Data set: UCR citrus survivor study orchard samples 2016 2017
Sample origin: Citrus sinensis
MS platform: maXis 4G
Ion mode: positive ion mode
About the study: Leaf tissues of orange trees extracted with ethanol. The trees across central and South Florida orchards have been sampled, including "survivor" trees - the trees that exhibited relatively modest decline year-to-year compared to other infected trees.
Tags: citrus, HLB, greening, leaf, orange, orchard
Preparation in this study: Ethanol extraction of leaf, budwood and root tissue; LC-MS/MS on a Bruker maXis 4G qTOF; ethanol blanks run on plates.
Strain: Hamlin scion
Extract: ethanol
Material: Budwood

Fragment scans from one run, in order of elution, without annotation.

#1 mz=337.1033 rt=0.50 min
* 173.0428 ... 7
* 195.0120 ... 6
* 226.9479 ... 6
* 228.0486 ... 7
* 242.9219 ... 11
* 272.1081 ... 7
* 273.0530 ... 6
* 291.0693 ... 10
* 294.9158 ... 20
* 307.0795 ... 6
* 312.9283 ... 11
* 315.9749 ... 6
* 326.0099 ... 7
* 337.1078 ... 100

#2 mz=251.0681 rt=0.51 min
* 121.0650 ... 54
* 133.9652 ... 33
* 136.0599 ... 62
* 137.9908 ... 41
* 146.9979 ... 29
* 162.0311 ... 38
* 174.9866 ... 27
* 201.0222 ... 37
* 204.0341 ... 33
* 216.9314 ... 35
* 234.9509 ... 100
* 240.0310 ... 40
* 244.1090 ... 29

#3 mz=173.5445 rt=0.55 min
* 84.9587 ... 10
* 126.9697 ... 4
* 137.0257 ... 7
* 139.0313 ... 7
* 145.0047 ... 4
* 148.0378 ... 5
* 151.0161 ... 5
* 153.0035 ... 4
* 156.9464 ... 4
* 157.0429 ... 8
* 162.0340 ... 15
* 162.0858 ... 4
* 163.0331 ... 3
* 171.0419 ... 100

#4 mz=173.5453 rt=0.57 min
* 84.9593 ... 5
* 90.0102 ... 7
* 128.0375 ... 8
* 133.9805 ... 5
* 137.0279 ... 7
* 144.9837 ... 5
* 148.0350 ... 6
* 150.0100 ... 12
* 150.9941 ... 6
* 162.0187 ... 7
* 162.0366 ... 24
* 162.1268 ... 5
* 171.0400 ... 100
* 172.0435 ... 9

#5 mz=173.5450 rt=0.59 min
* 110.9736 ... 4
* 119.0178 ... 4
* 132.0030 ... 7
* 139.0335 ... 4
* 145.0524 ... 5
* 150.0115 ... 5
* 157.0502 ... 6
* 158.9972 ... 5
* 161.0078 ... 7
* 162.0371 ... 15
* 168.0288 ... 4
* 170.9942 ... 4
* 171.0412 ... 100
* 172.0418 ... 5

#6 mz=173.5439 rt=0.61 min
* 92.9644 ... 5
* 122.0223 ... 7
* 127.0359 ... 9
* 132.0048 ... 9
* 132.0264 ... 10
* 133.0151 ... 6
* 142.9999 ... 5
* 150.0139 ... 18
* 156.9585 ... 5
* 161.0072 ... 5
* 162.0387 ... 25
* 162.1191 ... 6
* 164.9841 ... 6
* 171.0411 ... 100

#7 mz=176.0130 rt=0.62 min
* 106.9973 ... 34
* 116.0404 ... 23
* 130.9631 ... 16
* 132.0019 ... 38
* 133.0581 ... 30
* 141.9550 ... 22
* 150.0132 ... 23
* 156.9678 ... 43
* 158.0013 ... 57
* 160.0682 ... 31
* 168.9659 ... 49
* 170.9616 ... 31
* 173.0350 ... 58
* 176.0092 ... 100

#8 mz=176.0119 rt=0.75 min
* 106.9903 ... 34
* 125.0033 ... 28
* 129.0135 ... 43
* 132.0027 ... 53
* 142.9812 ... 41
* 150.0139 ... 100
* 150.9728 ... 29
* 153.0436 ... 36
* 156.9612 ... 40
* 157.9657 ... 30
* 158.0039 ... 64
* 158.9670 ... 41
* 164.9630 ... 40
* 176.0136 ... 83

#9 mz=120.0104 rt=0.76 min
* 96.9936 ... 53
* 102.0147 ... 11
* 120.0115 ... 100

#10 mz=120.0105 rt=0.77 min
* 96.9939 ... 20
* 108.9561 ... 10
* 120.0113 ... 100

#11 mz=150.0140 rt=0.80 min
* 84.9592 ... 12
* 88.0137 ... 7
* 90.9733 ... 8
* 102.9863 ... 5
* 104.0109 ... 14
* 107.0497 ... 6
* 110.0080 ... 5
* 118.0331 ... 6
* 128.0184 ... 13
* 130.9639 ... 5
* 132.0007 ... 5
* 133.0415 ... 10
* 139.9792 ... 7
* 150.0136 ... 100

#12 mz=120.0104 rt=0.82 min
* 78.9859 ... 5
* 96.9931 ... 18
* 103.0547 ... 8
* 120.0091 ... 100

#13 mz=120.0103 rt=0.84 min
* 78.9786 ... 10
* 90.9462 ... 6
* 96.9952 ... 15
* 102.9680 ... 5
* 114.0205 ... 10
* 120.0118 ... 100

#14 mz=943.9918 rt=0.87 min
* 498.4914 ... 8
* 531.1166 ... 7
* 543.0356 ... 8
* 599.9153 ... 8
* 610.7045 ... 6
* 647.9893 ... 7
* 703.2952 ... 11
* 723.5500 ... 7
* 730.8705 ... 8
* 750.7979 ... 6
* 778.6359 ... 7
* 786.0964 ... 12
* 942.4441 ... 6
* 943.9852 ... 100

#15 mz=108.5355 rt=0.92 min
* 87.0033 ... 48
* 87.8056 ... 5
* 89.5078 ... 16
* 89.9392 ... 9
* 97.5136 ... 27
* 98.4940 ... 16
* 98.5116 ... 100
* 105.0149 ... 12

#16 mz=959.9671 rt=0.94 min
* 279.9610 ... 9
* 290.8847 ... 6
* 453.9405 ... 7
* 549.7705 ... 6
* 624.8076 ... 7
* 658.1813 ... 8
* 794.7156 ... 10
* 796.2300 ... 7
* 864.6472 ... 6
* 901.9927 ... 7
* 917.8559 ... 10
* 922.0090 ... 45
* 950.3534 ... 8
* 959.9708 ... 100

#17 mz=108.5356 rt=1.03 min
* 78.9966 ... 20
* 87.0039 ... 100
* 94.9213 ... 11
* 95.0097 ... 16
* 96.0096 ... 34
* 99.8783 ... 8

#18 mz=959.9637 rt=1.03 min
* 289.0695 ... 11
* 322.3199 ... 14
* 629.5593 ... 11
* 637.0796 ... 11
* 661.6611 ... 10
* 778.6381 ... 10
* 807.9401 ... 13
* 813.0263 ... 19
* 830.7150 ... 10
* 921.8090 ... 10
* 921.9047 ... 12
* 922.0095 ... 27
* 958.0070 ... 12
* 959.9666 ... 100

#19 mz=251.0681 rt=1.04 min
* 110.9723 ... 7
* 115.9626 ... 8
* 147.0444 ... 6
* 169.9422 ... 7
* 191.0278 ... 16
* 201.9499 ... 13
* 202.0611 ... 6
* 208.9189 ... 8
* 212.0615 ... 5
* 223.0959 ... 7
* 230.0699 ... 10
* 234.9554 ... 13
* 241.9276 ... 6
* 251.0643 ... 100

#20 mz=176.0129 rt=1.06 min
* 84.9605 ... 53
* 97.0084 ... 69
* 106.9918 ... 44
* 114.9665 ... 83
* 122.0188 ... 100
* 124.9984 ... 75
* 138.9625 ... 75
* 148.9772 ... 83
* 156.9672 ... 69
* 158.0026 ... 97
* 159.9687 ... 50
* 166.9885 ... 64
* 173.0717 ... 92
* 176.0120 ... 86

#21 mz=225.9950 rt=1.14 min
* 79.9891 ... 24
* 105.0333 ... 76
* 131.0489 ... 32
* 159.0454 ... 41
* 171.0508 ... 26
* 174.9900 ... 100
* 175.0390 ... 52
* 181.1172 ... 24
* 184.9684 ... 79
* 186.0658 ... 25
* 200.0483 ... 31
* 201.9597 ... 26
* 213.0513 ... 70
* 214.0654 ... 27

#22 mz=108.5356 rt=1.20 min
* 87.0058 ... 12
* 96.0087 ... 19
* 97.5122 ... 19
* 98.5107 ... 100

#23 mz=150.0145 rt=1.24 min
* 122.0198 ... 7
* 128.0153 ... 11
* 132.0087 ... 19
* 150.0132 ... 100

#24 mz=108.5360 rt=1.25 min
* 77.9985 ... 29
* 86.0032 ... 27
* 87.0037 ... 100
* 96.0108 ... 60
* 99.9480 ... 21

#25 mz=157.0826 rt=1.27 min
* 85.0630 ... 8
* 106.9883 ... 16
* 123.9879 ... 11
* 125.0016 ... 47
* 129.9852 ... 10
* 130.9980 ... 7
* 132.0298 ... 9
* 134.9780 ... 8
* 135.0679 ... 10
* 135.9406 ... 6
* 142.0603 ... 4
* 142.9836 ... 20
* 157.0798 ... 100

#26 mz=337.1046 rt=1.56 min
* 145.0327 ... 10
* 155.1044 ... 8
* 227.9592 ... 10
* 247.0483 ... 17
* 264.0590 ... 16
* 291.0934 ... 9
* 292.8867 ... 9
* 313.0242 ... 9
* 313.9332 ... 11
* 314.9276 ... 10
* 315.9050 ... 9
* 331.2132 ... 9
* 335.1554 ... 9
* 337.1038 ... 100

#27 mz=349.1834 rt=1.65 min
* 96.9923 ... 2
* 116.0721 ... 2
* 174.9658 ... 3
* 177.0508 ... 5
* 226.1069 ... 3
* 247.0730 ... 2
* 254.9839 ... 2
* 277.0342 ... 3
* 286.0136 ... 3
* 295.9235 ... 2
* 305.9767 ... 2
* 307.9931 ... 4
* 310.9250 ... 2
* 349.1828 ... 100

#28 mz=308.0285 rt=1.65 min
* 105.0330 ... 22
* 119.1198 ... 14
* 127.0366 ... 16
* 174.9696 ... 14
* 177.0000 ... 24
* 177.0553 ... 56
* 202.0518 ... 16
* 205.0713 ... 17
* 250.9947 ... 14
* 279.0273 ... 14
* 279.0599 ... 100
* 282.1200 ... 13
* 285.0098 ... 19
* 306.1418 ... 15

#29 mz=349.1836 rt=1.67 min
* 85.0278 ... 11
* 105.0304 ... 11
* 145.0231 ... 12
* 163.0380 ... 10
* 183.0618 ... 10
* 205.0707 ... 11
* 233.0610 ... 10
* 279.0607 ... 12
* 291.0177 ... 11
* 302.9852 ... 14
* 311.9150 ... 13
* 314.9591 ... 10
* 329.0446 ... 14
* 349.1819 ... 100

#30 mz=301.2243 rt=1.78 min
* 116.0572 ... 11
* 117.0365 ... 14
* 117.0722 ... 12
* 132.0495 ... 10
* 140.1229 ... 12
* 167.1529 ... 15
* 214.1391 ... 14
* 237.0035 ... 10
* 242.0979 ... 11
* 259.0504 ... 11
* 278.9942 ... 12
* 280.0701 ... 12
* 287.9907 ... 14
* 301.2231 ... 100
